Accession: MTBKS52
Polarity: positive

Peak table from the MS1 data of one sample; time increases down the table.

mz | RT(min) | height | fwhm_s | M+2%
145.938 | 18.49 | 3.0e1 | 4 | -
201.873 | 18.49 | 5.1e0 | 4 | -
114.969 | 18.49 | 2.2e1 | 6 | -
107.952 | 18.49 | 1.1e1 | 6 | -
112.961 | 18.49 | 9.1e0 | 5 | -
186.966 | 18.50 | 3.4e1 | 10 | -
111.974 | 18.50 | 2.2e1 | 11 | -
156.979 | 18.50 | 9.1e0 | 2 | -
143.965 | 18.51 | 4.3e1 | 9 | -
159.974 | 18.51 | 3.6e1 | 6 | -
201.012 | 18.51 | 2.6e1 | 3 | -
116.953 | 18.51 | 5.3e0 | 3 | -
145.962 | 18.52 | 2.2e1 | 5 | -
130.973 | 18.53 | 3.5e1 | 17 | -
155.010 | 18.54 | 4.0e1 | 3 | -
305.917 | 18.54 | 1.2e1 | 6 | -
102.094 | 18.54 | 1.7e1 | 30 | -
202.018 | 18.54 | 8.1e0 | 5 | -
300.891 | 18.54 | 6.1e0 | 5 | -
145.967 | 18.56 | 2.2e1 | 9 | -
184.986 | 18.57 | 7.4e0 | 4 | -
408.790 | 18.58 | 2.0e1 | 9 | -
338.859 | 18.58 | 8.1e0 | 5 | -
186.962 | 18.60 | 2.7e1 | 8 | -
249.064 | 18.60 | 5.1e0 | 4 | -
155.007 | 18.60 | 3.2e1 | 5 | -
100.936 | 18.60 | 1.3e1 | 11 | -
182.995 | 18.61 | 2.0e1 | 3 | -
135.950 | 18.62 | 2.7e1 | 11 | -
408.802 | 18.62 | 2.0e1 | 6 | -
114.970 | 18.62 | 1.6e1 | 6 | -
140.990 | 18.62 | 1.2e1 | 4 | -
185.990 | 18.63 | 2.2e1 | 10 | -
263.874 | 18.65 | 1.9e1 | 3 | -
338.867 | 18.65 | 7.1e0 | 3 | -
144.959 | 18.66 | 1.1e1 | 3 | -
112.958 | 18.66 | 1.0e1 | 4 | -
143.963 | 18.67 | 4.2e1 | 5 | -
117.941 | 18.67 | 3.3e1 | 32 | -
141.008 | 18.67 | 5.1e0 | 4 | -
138.969 | 18.67 | 4.1e0 | 5 | -
145.936 | 18.69 | 2.8e1 | 9 | -
303.889 | 18.69 | 1.2e1 | 8 | -
137.963 | 18.70 | 5.1e0 | 3 | -
191.948 | 18.70 | 4.1e0 | 4 | -
146.941 | 18.71 | 2.0e1 | 6 | -
114.974 | 18.71 | 1.3e1 | 4 | -
182.979 | 18.72 | 2.3e1 | 4 | -
156.011 | 18.72 | 9.5e0 | 5 | -
143.968 | 18.73 | 3.8e1 | 3 | -
186.967 | 18.73 | 2.7e1 | 3 | -
140.998 | 18.73 | 8.8e0 | 2 | -
163.947 | 18.76 | 1.2e1 | 7 | -
363.807 | 18.76 | 7.1e0 | 3 | -
139.973 | 18.76 | 3.4e1 | 7 | -
470.837 | 18.76 | 5.1e0 | 4 | -
258.892 | 18.77 | 2.7e1 | 8 | -
149.959 | 18.77 | 8.1e0 | 3 | -
101.966 | 18.77 | 7.1e0 | 3 | -
160.996 | 18.78 | 1.9e1 | 5 | -
145.942 | 18.79 | 3.6e1 | 4 | -
159.975 | 18.79 | 2.0e1 | 4 | -
100.933 | 18.79 | 1.5e1 | 6 | -
235.878 | 18.79 | 1.3e1 | 4 | -
155.013 | 18.81 | 2.4e1 | 3 | -
178.004 | 18.81 | 4.1e0 | 3 | -
186.965 | 18.82 | 2.0e1 | 5 | -
246.865 | 18.82 | 1.7e1 | 7 | -
114.965 | 18.83 | 1.0e1 | 3 | -
102.947 | 18.83 | 5.1e0 | 3 | -
112.960 | 18.85 | 6.1e0 | 11 | -
107.075 | 18.85 | 6.1e0 | 3 | -
130.968 | 18.86 | 2.2e1 | 4 | -
143.962 | 18.87 | 3.5e1 | 9 | -
159.978 | 18.87 | 2.0e1 | 2 | -
185.987 | 18.87 | 1.3e1 | 4 | -
155.007 | 18.89 | 2.9e1 | 12 | -
193.919 | 18.89 | 8.4e0 | 4 | -
220.046 | 18.90 | 9.1e0 | 4 | -
135.951 | 18.91 | 3.6e1 | 30 | -
111.977 | 18.93 | 6.1e0 | 5 | -
186.963 | 18.93 | 1.8e1 | 6 | -
128.956 | 18.94 | 3.2e1 | 9 | -
163.944 | 18.94 | 1.5e1 | 4 | -
241.890 | 18.97 | 9.1e0 | 3 | -
141.009 | 18.97 | 5.1e0 | 6 | -
145.970 | 18.98 | 1.3e1 | 9 | -
145.931 | 18.98 | 3.3e1 | 3 | -
139.966 | 18.98 | 2.4e1 | 5 | -
146.942 | 18.98 | 2.1e1 | 12 | -
114.970 | 18.98 | 1.4e1 | 3 | -
130.973 | 18.99 | 2.1e1 | 5 | -
111.032 | 18.99 | 4.6e0 | 12 | -
107.958 | 19.00 | 1.6e1 | 3 | -
145.937 | 19.01 | 3.0e1 | 4 | -
107.076 | 19.02 | 5.1e0 | 9 | -
133.953 | 19.03 | 5.1e0 | 3 | -
100.936 | 19.04 | 2.0e1 | 6 | -
156.014 | 19.04 | 5.6e0 | 5 | -
160.989 | 19.04 | 1.8e1 | 4 | -
139.972 | 19.05 | 2.8e1 | 4 | -
155.008 | 19.06 | 3.1e1 | 16 | -
408.800 | 19.06 | 1.0e1 | 5 | -
154.963 | 19.06 | 4.1e0 | 4 | -
116.946 | 19.07 | 8.4e0 | 6 | -
107.076 | 19.08 | 5.1e0 | 9 | -
158.964 | 19.09 | 3.8e1 | 4 | -
159.966 | 19.09 | 1.5e1 | 6 | -
117.941 | 19.09 | 3.2e1 | 4 | -
241.889 | 19.10 | 9.1e0 | 5 | -
174.037 | 19.10 | 5.2e0 | 4 | -
246.870 | 19.11 | 1.2e1 | 7 | -
140.960 | 19.11 | 9.4e0 | 3 | -
107.072 | 19.11 | 8.1e0 | 3 | -
193.929 | 19.11 | 8.1e0 | 6 | -
128.030 | 19.11 | 7.1e0 | 4 | -
363.806 | 19.12 | 5.1e0 | 5 | -
117.937 | 19.13 | 3.2e1 | 10 | -
130.975 | 19.13 | 1.9e1 | 9 | -
258.896 | 19.13 | 1.6e1 | 11 | -
146.941 | 19.13 | 1.4e1 | 7 | -
158.970 | 19.14 | 3.9e1 | 8 | -
156.967 | 19.15 | 4.9e0 | 8 | -
154.971 | 19.15 | 9.9e0 | 3 | -
145.936 | 19.18 | 3.9e1 | 10 | -
235.874 | 19.18 | 9.1e0 | 3 | -
100.940 | 19.19 | 1.7e1 | 3 | -
102.095 | 19.20 | 2.0e1 | 31 | -
163.948 | 19.24 | 1.7e1 | 5 | -
105.962 | 19.24 | 6.1e0 | 4 | -
408.792 | 19.25 | 1.4e1 | 5 | -
158.966 | 19.25 | 4.0e1 | 9 | -
143.963 | 19.25 | 3.0e1 | 9 | -
139.970 | 19.26 | 2.3e1 | 9 | -
220.047 | 19.26 | 9.1e0 | 4 | -
142.964 | 19.27 | 2.1e1 | 8 | -
100.935 | 19.27 | 1.6e1 | 6 | -
117.940 | 19.29 | 3.9e1 | 17 | -
101.972 | 19.29 | 5.1e0 | 4 | -
408.795 | 19.30 | 1.3e1 | 7 | -
144.964 | 19.30 | 1.0e1 | 4 | -
143.964 | 19.31 | 3.0e1 | 13 | -
130.969 | 19.31 | 1.9e1 | 3 | -
201.012 | 19.31 | 1.4e1 | 4 | -
159.975 | 19.31 | 1.3e1 | 5 | -
128.958 | 19.32 | 2.3e1 | 5 | -
144.954 | 19.34 | 8.1e0 | 5 | -
139.968 | 19.36 | 1.8e1 | 6 | -
154.959 | 19.36 | 5.1e0 | 4 | -
128.955 | 19.37 | 2.6e1 | 9 | -
157.984 | 19.37 | 5.1e0 | 3 | -
145.932 | 19.40 | 3.5e1 | 4 | -
107.955 | 19.40 | 1.1e1 | 4 | -
158.969 | 19.41 | 4.1e1 | 7 | -
116.956 | 19.42 | 9.1e0 | 4 | -
193.933 | 19.43 | 7.2e0 | 4 | -
130.973 | 19.47 | 2.9e1 | 4 | -
